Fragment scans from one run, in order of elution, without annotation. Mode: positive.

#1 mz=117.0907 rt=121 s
- VS [over 60%]: 59.064 74.103 75.098 75.104 98.977
- S [25 to 60%]: 75.100 98.973
- M [5 to 25%]: 57.050 58.890 73.068 74.098 75.055

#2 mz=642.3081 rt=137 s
- VS [over 60%]: 642.299 642.310
- M [5 to 25%]: 544.314 544.337 582.279
- W [up to 5%]: 104.118

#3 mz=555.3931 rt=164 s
- VS [over 60%]: 497.340 497.350
- S [25 to 60%]: 497.322 497.328 497.363 555.387 555.397
- M [5 to 25%]: 184.067 495.804 496.330 496.342 496.355

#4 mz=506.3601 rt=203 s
- VS [over 60%]: 506.361 506.367
- M [5 to 25%]: 88.116 157.079 181.026 211.255 269.012 274.968 285.225 313.079 325.072 327.182 365.288 400.951 444.922 446.198 447.127 447.154 448.218 482.377

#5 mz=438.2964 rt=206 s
- VS [over 60%]: 438.292 438.301
- S [25 to 60%]: 421.359
- M [5 to 25%]: 239.144 284.289 421.327 421.347

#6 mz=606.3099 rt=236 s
- VS [over 60%]: 104.108 546.344

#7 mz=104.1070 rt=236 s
- VS [over 60%]: 104.107 104.111
- M [5 to 25%]: 58.066 60.085 60.092
- W [up to 5%]: 58.073 59.076 61.044 61.055 62.048

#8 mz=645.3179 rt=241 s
- VS [over 60%]: 636.954

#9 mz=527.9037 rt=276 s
- VS [over 60%]: 527.897 527.910
- S [25 to 60%]: 519.391
- M [5 to 25%]: 384.228 384.730 519.374 519.397 519.893
- W [up to 5%]: 57.072

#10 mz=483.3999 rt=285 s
- VS [over 60%]: 474.855 474.861 483.393
- S [25 to 60%]: 340.208 466.370 474.842 475.357 483.400
- M [5 to 25%]: 348.728

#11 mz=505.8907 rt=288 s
- VS [over 60%]: 497.369 505.888
- S [25 to 60%]: 497.385
- M [5 to 25%]: 57.073 133.083 362.723 497.379 497.395 497.886

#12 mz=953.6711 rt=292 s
- VS [over 60%]: 953.661 953.670
- M [5 to 25%]: 860.662
- W [up to 5%]: 251.149 657.424 872.065 879.453 889.226

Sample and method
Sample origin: Homo sapiens
Preparation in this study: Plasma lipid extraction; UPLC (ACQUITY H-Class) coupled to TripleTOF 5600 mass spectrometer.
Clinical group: cervical intraepithelial neoplasia grade 2/3
Material: plasma
Study: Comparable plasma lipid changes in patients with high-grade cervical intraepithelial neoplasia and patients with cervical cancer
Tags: Cervical cancer, Lipid metabolism
MassIVE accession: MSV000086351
